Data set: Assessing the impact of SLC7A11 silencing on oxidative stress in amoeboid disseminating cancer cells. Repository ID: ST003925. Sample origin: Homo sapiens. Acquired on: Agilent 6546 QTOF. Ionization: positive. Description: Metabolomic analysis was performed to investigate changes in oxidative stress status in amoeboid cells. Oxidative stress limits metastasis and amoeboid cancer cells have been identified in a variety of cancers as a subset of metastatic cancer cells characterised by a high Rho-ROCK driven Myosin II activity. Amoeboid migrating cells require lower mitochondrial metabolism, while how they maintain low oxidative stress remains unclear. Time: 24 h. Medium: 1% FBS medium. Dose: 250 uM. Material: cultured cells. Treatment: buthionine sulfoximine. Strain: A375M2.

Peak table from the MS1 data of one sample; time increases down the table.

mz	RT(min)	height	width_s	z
298.869	9.32	1.3e4	23	-
117.931	9.32	1.1e4	22	-
456.825	9.32	1.1e4	24	-
228.923	9.32	5.5e3	24	-
102.091	9.33	1.5e4	7	-
278.905	9.33	9.2e3	23	-
124.075	9.33	6.6e3	4	-
241.088	9.33	6.2e3	4	-
583.374	9.35	2.3e4	9	2
453.228	9.35	8.1e3	8	-
123.116	9.35	5.6e3	18	-
419.773	9.37	2.9e4	5	2
193.094	9.37	2.1e4	5	-
521.038	9.37	2.1e4	5	-
134.059	9.37	2.0e4	5	-
351.091	9.37	1.9e4	6	-
119.049	9.37	1.9e4	5	-
838.538	9.37	1.5e4	6	1
471.351	9.37	1.0e4	4	-
543.017	9.37	9.5e3	4	-
561.362	9.37	9.2e3	6	2
105.044	9.37	7.9e3	4	-
345.075	9.37	7.0e3	5	-
146.059	9.37	6.7e3	5	-
718.979	9.37	6.3e3	6	-
604.790	9.37	6.0e3	23	-
216.122	9.37	5.8e3	6	-
116.088	9.37	5.4e3	18	-
505.061	9.37	5.2e3	4	-
120.080	9.38	2.8e4	4	-
289.174	9.38	2.1e4	5	-
311.156	9.38	1.6e4	5	1
147.043	9.38	1.4e4	5	-
300.197	9.38	1.3e4	4	-
120.044	9.38	9.6e3	5	-
696.996	9.38	8.9e3	5	-
195.112	9.38	8.1e3	19	-
103.054	9.38	7.7e3	5	-
279.132	9.38	7.1e3	5	-
202.106	9.38	6.7e3	10	-
416.226	9.38	5.2e3	6	-
507.051	9.38	5.1e3	4	-
121.064	9.38	5.1e3	4	-
243.170	9.40	1.3e4	5	-
356.144	9.40	7.6e3	5	-
1165.740	9.40	5.8e3	20	1
128.001	9.43	1.4e4	11	-
143.996	9.43	9.7e3	11	-
339.085	9.43	9.5e3	11	-
319.171	9.43	9.2e3	6	-
361.968	9.43	5.4e3	8	-
223.110	9.45	2.9e4	10	-
182.020	9.45	1.9e4	11	-
265.102	9.45	1.6e4	9	1
440.860	9.45	1.3e4	12	-
332.076	9.45	1.0e4	9	-
487.044	9.45	9.9e3	8	-
380.959	9.45	8.4e3	11	-
524.006	9.45	7.9e3	8	-
155.153	9.45	7.1e3	7	-
704.011	9.45	6.9e3	10	-
101.011	9.45	6.6e3	10	-
758.905	9.45	6.2e3	9	-
557.896	9.45	6.0e3	11	-
364.981	9.45	5.6e3	9	-
497.114	9.45	5.3e3	8	-
142.015	9.45	5.3e3	10	-
253.062	9.47	3.1e4	8	1
555.918	9.47	2.6e4	9	1
127.065	9.47	2.4e4	10	1
396.896	9.47	2.4e4	10	-
331.086	9.47	2.3e4	8	1
202.923	9.47	2.2e4	14	-
714.942	9.47	2.1e4	8	-
490.097	9.47	1.8e4	8	-
418.878	9.47	1.8e4	12	-
533.938	9.47	1.5e4	9	-
668.047	9.47	1.4e4	8	1
534.081	9.47	1.2e4	6	-
167.059	9.47	1.2e4	8	-
632.788	9.47	9.8e3	11	-
571.884	9.47	9.6e3	11	-
753.861	9.47	8.4e3	9	-
769.828	9.47	7.1e3	8	-
594.841	9.47	6.9e3	14	1
700.954	9.47	6.8e3	8	-
722.932	9.47	6.7e3	9	-
394.851	9.47	6.4e3	8	-
585.895	9.47	6.1e3	7	-
593.863	9.47	6.0e3	12	-
813.793	9.47	5.4e3	6	-
791.808	9.47	5.3e3	8	-
373.947	9.47	5.1e3	9	-
538.979	9.48	2.4e4	9	1
682.037	9.48	1.9e4	8	1
369.041	9.48	1.5e4	6	-
531.007	9.48	1.4e4	8	1
1013.226	9.48	1.3e4	5	-
420.855	9.48	1.1e4	11	-
341.041	9.48	1.1e4	8	-
